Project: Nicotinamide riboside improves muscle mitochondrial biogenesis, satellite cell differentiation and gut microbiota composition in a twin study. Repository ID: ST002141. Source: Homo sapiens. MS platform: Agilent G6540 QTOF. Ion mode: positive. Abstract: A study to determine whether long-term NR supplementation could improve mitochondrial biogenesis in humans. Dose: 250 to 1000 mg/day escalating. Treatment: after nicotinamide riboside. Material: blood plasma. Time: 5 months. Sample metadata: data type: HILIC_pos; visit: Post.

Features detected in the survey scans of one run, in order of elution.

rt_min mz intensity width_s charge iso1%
3.44 706.352 5.8e2 4 - -
3.44 91.967 4.4e2 5 - -
3.44 758.575 3.9e2 5 - -
3.45 408.626 7.4e2 10 - -
3.45 259.096 6.9e2 3 - -
3.45 564.479 6.3e2 4 - -
3.45 366.371 5.7e2 3 - -
3.45 990.100 4.1e2 2 - -
3.46 412.621 1.3e3 6 - -
3.46 191.055 7.5e2 4 - -
3.46 760.580 4.2e2 4 - -
3.48 243.290 4.3e2 5 - -
3.49 203.066 4.0e2 13 - -
3.50 71.037 7.3e2 6 - -
3.50 334.310 3.7e2 9 - -
3.52 266.754 6.2e2 16 - -
3.52 290.107 5.7e2 11 - -
3.52 260.072 5.0e2 7 - -
3.53 225.034 1.0e3 6 - -
3.53 190.823 6.5e2 15 - -
3.53 632.420 6.4e2 5 - -
3.53 594.161 5.5e2 6 1 53
3.53 337.326 5.5e2 10 - -
3.53 1002.077 5.0e2 3 - -
3.53 145.098 5.0e2 12 - -
3.53 464.190 4.7e2 7 - -
3.53 759.574 3.7e2 5 - -
3.53 976.125 3.7e2 10 - -
3.54 336.323 1.2e3 9 - -
3.54 276.196 1.0e3 15 - -
3.54 1010.071 7.5e2 6 - -
3.54 782.568 4.1e2 9 - -
3.55 285.007 1.2e3 6 - -
3.55 1008.072 9.8e2 6 - -
3.55 992.097 8.4e2 8 - -
3.55 239.151 7.9e2 5 - -
3.55 189.059 7.3e2 8 - -
3.55 206.045 7.1e2 4 - -
3.55 322.282 6.8e2 8 - -
3.55 1006.076 6.3e2 6 - -
3.55 469.394 6.0e2 5 - -
3.55 271.975 5.9e2 4 - -
3.55 269.976 5.6e2 4 - -
3.55 1004.076 4.6e2 6 - -
3.55 988.101 4.3e2 9 - -
3.55 308.117 3.8e2 4 - -
3.56 337.142 1.8e3 9 - -
3.56 244.191 1.0e3 20 - -
3.56 547.399 7.9e2 9 - -
3.56 318.719 6.5e2 16 - -
3.56 990.103 6.0e2 8 - -
3.56 219.069 5.4e2 5 - -
3.56 996.094 5.4e2 8 - -
3.56 472.576 5.4e2 13 - -
3.56 322.960 4.9e2 4 - -
3.56 290.904 4.8e2 6 - -
3.56 1012.068 4.7e2 7 - -
3.56 842.236 4.7e2 5 - -
3.56 786.204 4.6e2 4 - -
3.56 546.507 4.3e2 12 - -
3.56 899.435 4.2e2 5 - -
3.56 301.119 3.8e2 7 - -
3.57 376.297 1.7e3 10 - -
3.57 496.340 1.4e3 10 - -
3.57 283.007 1.3e3 5 - -
3.57 285.004 1.2e3 5 - -
3.57 312.156 9.5e2 10 - -
3.57 366.371 8.8e2 7 - -
3.57 391.339 8.0e2 6 - -
3.57 244.787 6.7e2 19 - -
3.57 615.089 6.3e2 6 - -
3.57 994.093 6.3e2 7 - -
3.57 414.615 5.7e2 5 - -
3.57 544.511 5.5e2 16 - -
3.57 620.437 4.9e2 9 - -
3.57 258.100 4.2e2 6 - -
3.57 320.963 4.2e2 4 - -
3.57 863.567 4.0e2 3 - -
3.58 408.179 6.8e2 17 - -
3.58 318.722 6.3e2 5 - -
3.58 275.735 5.4e2 4 - -
3.58 618.442 5.2e2 12 - -
3.58 292.902 4.8e2 6 - -
3.58 435.179 4.4e2 12 - -
3.58 974.131 4.2e2 7 - -
3.58 275.034 4.1e2 6 - -
3.58 504.206 4.1e2 4 - -
3.58 746.561 4.0e2 13 - -
3.58 311.183 3.9e2 5 - -
3.58 369.383 3.8e2 3 - -
3.58 696.370 3.7e2 7 - -
3.59 394.648 9.1e2 5 - -
3.59 758.568 6.6e2 11 - -
3.59 111.091 5.6e2 4 - -
3.59 675.676 5.5e2 9 - -
3.59 297.241 5.2e2 10 - -
3.59 334.307 5.1e2 6 - -
3.59 392.651 5.0e2 12 - -
3.59 283.173 5.0e2 6 - -
3.59 760.584 4.7e2 9 - -
